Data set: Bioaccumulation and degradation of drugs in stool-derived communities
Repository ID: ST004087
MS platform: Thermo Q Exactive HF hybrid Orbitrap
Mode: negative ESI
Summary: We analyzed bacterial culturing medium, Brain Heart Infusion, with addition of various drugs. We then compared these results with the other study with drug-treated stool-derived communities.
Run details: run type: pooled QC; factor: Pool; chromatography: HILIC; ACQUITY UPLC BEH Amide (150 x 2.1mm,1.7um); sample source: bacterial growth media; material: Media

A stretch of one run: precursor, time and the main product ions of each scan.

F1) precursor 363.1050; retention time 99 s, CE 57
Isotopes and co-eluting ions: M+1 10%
119.034 ... 100.0
59.013 ... 37.3
126.868 ... 6.5
116.946 ... 6.5

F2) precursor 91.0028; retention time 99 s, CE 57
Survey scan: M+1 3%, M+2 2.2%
88.423 ... 100.0
65.521 ... 98.7
56.786 ... 92.6
77.414 ... 88.9
87.515 ... 87.6
58.516 ... 81.8
70.101 ... 78.1

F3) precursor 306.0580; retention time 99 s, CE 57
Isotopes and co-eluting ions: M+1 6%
61.987 ... 100.0
118.464 ... 2.4
101.201 ... 2.2
116.795 ... 2.2
154.706 ... 2.2
222.034 ... 2.1
53.994 ... 2.1
106.167 ... 2.0

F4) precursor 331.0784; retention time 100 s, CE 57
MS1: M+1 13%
87.008 ... 100.0
243.061 ... 6.0
297.382 ... 5.1
63.801 ... 4.9
150.437 ... 4.7
225.424 ... 4.6
243.143 ... 4.4
128.278 ... 4.1
89.620 ... 4.0

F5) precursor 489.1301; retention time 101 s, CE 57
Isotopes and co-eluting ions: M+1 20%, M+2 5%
245.060 ... 100.0
50.975 ... 28.4
78.947 ... 28.2
74.972 ... 25.0

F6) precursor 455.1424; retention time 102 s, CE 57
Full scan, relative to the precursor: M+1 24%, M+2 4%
211.072 ... 100.0
167.082 ... 30.4
160.293 ... 8.6
52.089 ... 8.3
93.348 ... 8.3
59.189 ... 7.8
53.185 ... 7.7
52.551 ... 7.7
116.244 ... 7.6
107.375 ... 7.5

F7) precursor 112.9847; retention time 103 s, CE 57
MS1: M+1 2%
68.995 ... 100.0
112.985 ... 4.2

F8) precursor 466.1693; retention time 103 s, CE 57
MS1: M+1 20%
199.072 ... 100.0
155.082 ... 17.1
139.051 ... 10.4
63.006 ... 7.8

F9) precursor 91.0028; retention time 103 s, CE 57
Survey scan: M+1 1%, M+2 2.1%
56.744 ... 100.0
51.297 ... 96.6
60.396 ... 94.2
79.893 ... 93.7
84.246 ... 86.3

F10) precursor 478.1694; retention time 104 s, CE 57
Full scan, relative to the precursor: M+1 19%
211.072 ... 100.0
167.082 ... 23.4
58.497 ... 8.7
223.737 ... 8.6
135.737 ... 8.4
75.420 ... 8.4
167.764 ... 8.1
179.146 ... 7.3

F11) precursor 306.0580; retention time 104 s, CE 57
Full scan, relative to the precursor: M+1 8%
61.987 ... 100.0
259.600 ... 5.4
93.852 ... 5.0
165.252 ... 4.9
168.263 ... 4.7
93.432 ... 4.6
55.511 ... 4.4
68.427 ... 4.4

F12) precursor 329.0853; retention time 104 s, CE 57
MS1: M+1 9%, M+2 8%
61.987 ... 100.0
84.950 ... 8.0
88.039 ... 7.6
285.145 ... 7.6
137.951 ... 5.6
209.029 ... 5.2

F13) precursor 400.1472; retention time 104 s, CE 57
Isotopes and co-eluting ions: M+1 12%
133.050 ... 100.0
140.014 ... 14.9
151.725 ... 13.2
113.595 ... 12.9
87.008 ... 12.7
55.782 ... 12.4

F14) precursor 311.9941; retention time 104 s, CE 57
134.046 ... 100.0
107.036 ... 9.7
266.088 ... 5.1
110.126 ... 5.1

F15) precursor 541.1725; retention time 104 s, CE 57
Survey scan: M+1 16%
134.047 ... 100.0
406.119 ... 25.7
264.052 ... 21.2
225.227 ... 20.9
392.981 ... 20.4
445.301 ... 20.4
215.002 ... 18.4

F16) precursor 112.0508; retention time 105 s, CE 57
112.051 ... 100.0
107.635 ... 2.8
67.735 ... 2.6

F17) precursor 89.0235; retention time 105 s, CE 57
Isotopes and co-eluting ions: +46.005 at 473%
89.023 ... 100.0
71.117 ... 15.2

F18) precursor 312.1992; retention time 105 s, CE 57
134.046 ... 100.0
107.036 ... 9.7
266.089 ... 6.2
92.025 ... 3.1

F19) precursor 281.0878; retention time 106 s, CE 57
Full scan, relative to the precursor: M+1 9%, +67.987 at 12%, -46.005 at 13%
235.082 ... 100.0
221.044 ... 89.4
166.072 ... 83.4
94.074 ... 75.0
151.842 ... 73.4
227.746 ... 65.6
74.091 ... 63.8

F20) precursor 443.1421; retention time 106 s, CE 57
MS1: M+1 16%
199.072 ... 100.0
80.875 ... 71.9
54.080 ... 68.8
90.986 ... 68.6

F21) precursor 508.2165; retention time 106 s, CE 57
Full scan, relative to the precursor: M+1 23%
71.823 ... 100.0
173.590 ... 97.8
140.340 ... 94.2
145.015 ... 91.0
59.104 ... 88.8
69.286 ... 83.5

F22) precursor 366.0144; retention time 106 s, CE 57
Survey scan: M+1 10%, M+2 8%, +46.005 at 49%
322.025 ... 100.0
186.970 ... 71.1
134.047 ... 70.8
230.960 ... 46.2
107.035 ... 44.0
366.014 ... 43.5
128.964 ... 35.1
103.919 ... 33.3
205.976 ... 30.6
225.206 ... 29.8

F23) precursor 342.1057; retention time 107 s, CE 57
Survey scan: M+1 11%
75.008 ... 100.0
96.256 ... 14.1
86.931 ... 12.7
81.712 ... 12.1
100.195 ... 12.1
129.212 ... 11.1
97.847 ... 10.7

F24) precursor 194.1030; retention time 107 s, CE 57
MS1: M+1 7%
53.599 ... 100.0
168.857 ... 93.9
56.708 ... 89.8
84.725 ... 88.6
111.354 ... 77.6

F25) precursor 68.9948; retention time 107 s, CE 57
68.995 ... 100.0
58.180 ... 5.9
61.940 ... 5.6
57.346 ... 5.6
57.856 ... 5.5
65.867 ... 5.4
66.500 ... 5.3
58.819 ... 5.2
57.550 ... 5.2
50.039 ... 5.1

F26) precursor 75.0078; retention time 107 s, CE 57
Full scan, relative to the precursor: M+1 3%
75.008 ... 100.0
72.992 ... 6.1
56.243 ... 3.5
65.427 ... 3.3

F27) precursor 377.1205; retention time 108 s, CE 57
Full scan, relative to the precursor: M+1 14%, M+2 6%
133.050 ... 100.0
167.916 ... 24.6
354.224 ... 24.3
108.853 ... 20.0

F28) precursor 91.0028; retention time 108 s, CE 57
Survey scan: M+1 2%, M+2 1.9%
62.663 ... 100.0
54.376 ... 90.4

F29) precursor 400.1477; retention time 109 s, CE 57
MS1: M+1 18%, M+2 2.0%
133.050 ... 100.0
245.844 ... 24.3
187.855 ... 23.7
124.987 ... 22.4

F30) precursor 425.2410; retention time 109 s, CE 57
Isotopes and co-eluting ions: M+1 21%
425.242 ... 100.0
332.545 ... 24.3
60.615 ... 22.3
236.750 ... 21.1
388.478 ... 20.7
284.619 ... 19.7
125.677 ... 19.3
71.125 ... 19.3
71.263 ... 18.9
97.457 ... 18.3
